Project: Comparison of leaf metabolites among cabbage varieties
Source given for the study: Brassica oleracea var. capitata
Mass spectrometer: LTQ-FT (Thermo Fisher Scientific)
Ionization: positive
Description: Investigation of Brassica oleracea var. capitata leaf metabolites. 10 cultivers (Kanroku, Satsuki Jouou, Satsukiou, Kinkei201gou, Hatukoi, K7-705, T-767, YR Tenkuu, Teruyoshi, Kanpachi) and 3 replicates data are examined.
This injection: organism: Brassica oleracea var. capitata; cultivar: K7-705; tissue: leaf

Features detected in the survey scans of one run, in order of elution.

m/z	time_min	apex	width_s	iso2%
378.035	49.76	7.3e5	7	-
235.180	49.76	6.0e5	32	-
380.032	49.76	2.2e5	13	-
378.035	49.91	7.5e5	11	-
377.041	49.97	1.5e5	165	-
235.180	50.16	6.0e5	11	-
380.032	50.19	2.3e5	26	-
379.038	50.22	1.1e5	41	-
378.035	50.38	8.5e5	28	-
732.562	50.38	4.6e5	28	8
380.032	50.38	2.5e5	24	-
236.184	50.48	1.4e5	11	-
235.180	50.69	6.3e5	32	-
236.184	50.69	1.4e5	21	-
378.035	50.78	8.9e5	23	30
235.180	50.87	6.6e5	12	-
378.035	50.92	8.3e5	10	-
1123.716	51.04	5.9e4	23	-
380.032	51.07	2.6e5	16	-
533.280	51.10	1.6e5	13	-
236.184	51.13	1.3e5	7	-
732.562	51.25	2.9e5	28	8
235.180	51.28	6.5e5	7	-
380.032	51.28	2.5e5	9	-
391.284	51.62	1.0e5	11	-
378.035	51.65	9.7e5	55	28
842.673	51.65	1.6e5	69	16
235.180	51.68	7.0e5	27	-
308.000	51.68	5.7e4	35	-
391.284	51.76	1.1e5	10	-
1123.716	51.76	6.9e4	17	-
381.035	51.82	5.5e4	34	-
377.041	51.85	1.8e5	119	-
235.180	51.91	7.1e5	15	-
380.032	51.94	2.8e5	25	-
377.041	52.16	1.6e5	16	-
236.184	52.16	1.6e5	36	-
380.032	52.27	2.3e5	11	-
235.180	52.34	6.5e5	15	-
607.269	52.47	4.2e5	27	-
1213.579	52.47	1.6e5	20	28
607.249	52.47	1.0e5	21	-
608.316	52.47	6.7e4	23	-
607.291	52.50	3.9e6	29	7
236.184	52.50	1.3e5	12	-
724.371	52.50	8.0e4	38	-
607.302	52.52	3.1e5	27	84
380.032	52.52	2.1e5	11	-
607.313	52.55	1.5e5	30	-
380.032	52.62	2.1e5	15	-
1123.607	52.62	9.9e4	284	-
1123.680	52.65	9.4e5	361	-
378.035	52.65	7.3e5	8	-
235.180	52.65	6.8e5	12	-
235.180	52.77	6.2e5	7	-
378.035	52.80	7.2e5	18	-
235.180	52.87	6.0e5	6	-
235.178	52.87	1.5e5	27	-
1124.721	52.90	5.6e4	20	-
380.032	52.92	2.2e5	9	-
1126.690	53.08	5.8e4	281	-
378.035	53.10	6.9e5	11	-
235.180	53.10	6.1e5	15	-
380.032	53.18	2.2e5	29	-
726.360	53.18	9.7e4	148	-
1139.654	53.25	1.6e5	455	29
236.184	53.25	1.4e5	11	-
1124.611	53.25	6.1e4	314	-
1124.683	53.28	6.0e5	361	-
379.038	53.28	1.0e5	14	-
378.035	53.46	7.4e5	22	-
235.180	53.64	5.9e5	16	-
599.409	53.67	1.0e5	21	-
235.180	53.91	5.8e5	6	-
378.035	53.94	6.6e5	14	-
380.032	53.96	1.9e5	11	3
380.032	54.13	1.9e5	19	-
236.184	54.34	1.2e5	11	-
282.278	54.37	7.3e4	8	-
236.184	54.39	1.8e5	83	-
282.279	54.39	7.6e4	16	-
378.035	54.47	6.3e5	16	-
380.032	54.50	1.8e5	13	-
236.184	54.61	1.3e5	10	-
380.032	54.70	1.7e5	12	-
378.035	54.73	6.3e5	16	-
378.035	54.91	6.1e5	11	-
380.032	54.93	1.8e5	12	2
236.184	54.93	1.4e5	10	-
1040.482	54.93	7.2e4	28	-
897.628	54.96	1.4e5	25	18
792.562	54.96	1.1e5	9	-
613.483	54.99	5.5e4	9	-
376.038	55.09	1.8e6	13	91
235.180	55.09	8.7e5	8	-
540.612	55.09	6.3e5	19	-
380.032	55.09	4.6e5	12	-
376.034	55.09	2.4e5	11	-
551.853	55.09	9.1e4	11	-
382.029	55.09	7.2e4	15	-
811.401	55.11	1.1e5	19	-
610.274	55.11	7.2e4	14	-
378.042	55.16	1.3e5	8	-
1361.262	55.16	1.1e5	19	-
309.004	55.16	1.0e5	8	-
545.944	55.16	5.9e4	18	-
540.621	55.16	5.5e4	19	-
1114.554	55.19	6.7e4	16	-
609.281	55.24	4.2e6	22	6
308.001	55.24	1.6e6	15	83
810.416	55.24	1.5e6	19	-
235.181	55.24	9.2e5	6	-
1101.699	55.24	5.5e5	22	-
551.352	55.24	1.5e5	18	-
625.276	55.24	1.5e5	23	-
641.271	55.24	6.9e4	25	-
810.399	55.26	1.9e5	23	-
818.414	55.26	1.3e5	19	-
1361.764	55.26	1.1e5	19	-
1360.760	55.26	8.0e4	18	-
1115.056	55.26	7.6e4	19	-
311.995	55.29	3.3e5	9	10
265.954	55.29	6.0e4	10	-
810.454	55.29	5.5e4	19	-
810.374	55.31	2.0e5	23	-
307.998	55.31	1.9e5	13	-
309.995	55.31	1.5e5	13	-
307.994	55.31	1.4e5	13	-
309.991	55.31	1.3e5	13	43
309.004	55.33	1.8e5	10	-
235.180	55.61	4.7e5	10	-
540.612	55.61	2.6e5	6	-
311.001	55.61	1.9e5	9	-
267.951	55.61	1.1e5	7	-
810.340	55.61	7.9e4	6	-
541.282	55.61	7.4e4	7	-
235.183	55.61	6.9e4	6	-
380.032	55.61	5.7e4	13	-
267.950	55.73	1.0e5	6	-
265.954	55.73	9.3e4	6	-
810.374	55.75	2.7e5	13	-
1118.723	55.75	1.1e5	13	-
551.853	55.75	7.5e4	6	-
235.176	55.75	6.1e4	22	-
1080.555	55.75	5.9e4	12	-
311.995	55.78	3.9e5	12	-
810.399	55.78	2.8e5	13	-
376.038	55.78	2.4e5	13	100
307.998	55.78	2.1e5	20	86
540.946	55.78	1.8e5	7	-
609.302	55.78	1.6e5	13	-
307.994	55.78	1.5e5	20	89
235.179	55.78	1.2e5	12	-
810.416	55.80	1.5e6	13	-
235.180	55.80	5.8e5	12	-
309.004	55.80	2.2e5	13	98
818.414	55.80	1.6e5	13	-
265.954	55.80	1.6e5	12	-
625.276	55.80	1.6e5	13	-
609.281	55.83	4.0e6	13	6
308.001	55.83	1.6e6	13	88
1101.699	55.83	6.3e5	20	25
376.040	55.83	2.4e5	6	102
267.951	55.83	1.4e5	16	-
380.032	55.83	7.6e4	10	-
641.271	55.83	5.6e4	15	-
540.612	55.85	2.9e5	13	-
541.281	55.85	7.7e4	12	-
834.409	55.85	6.0e4	13	-
1360.761	55.85	5.9e4	13	-
1115.557	55.87	7.4e4	20	-
376.038	55.97	1.9e5	25	-
541.282	55.97	6.3e4	7	-
380.032	55.97	6.2e4	6	-
235.180	56.00	4.2e5	19	-
810.339	56.00	6.8e4	12	-
309.005	56.07	1.7e5	10	-
265.954	56.07	1.2e5	21	-
310.002	56.07	9.0e4	8	-
309.995	56.12	1.9e5	9	19
610.274	56.12	8.9e4	11	-
267.951	56.20	6.7e4	7	-
235.181	56.25	4.2e5	9	-
309.004	56.25	1.6e5	12	-
312.998	56.25	5.5e4	18	-
311.001	56.32	1.4e5	16	-
309.004	56.32	1.3e5	15	-
267.951	56.32	9.5e4	19	-
236.184	56.32	8.0e4	27	-
609.238	56.32	7.3e4	19	-
810.339	56.32	5.7e4	10	-
236.184	56.45	6.1e4	9	-
308.004	56.47	1.1e5	10	-
235.179	56.52	6.7e4	13	-
311.995	56.57	3.2e5	22	-
309.004	56.57	2.0e5	6	-
311.001	56.57	1.9e5	6	-
540.612	56.57	1.9e5	6	-
267.951	56.57	1.4e5	4	-
265.954	56.57	1.3e5	16	-
236.184	56.57	1.0e5	9	-
609.238	56.57	9.2e4	8	-
810.454	56.57	6.0e4	6	-
308.005	56.59	1.0e5	6	-
235.180	56.70	4.8e5	16	-
311.995	56.70	2.5e5	6	11
267.951	56.70	1.0e5	9	-
811.400	56.70	9.5e4	7	-
308.004	56.77	7.9e4	10	-
235.180	56.87	3.6e5	7	-
307.998	56.87	2.1e5	9	-
540.947	56.87	1.1e5	6	-
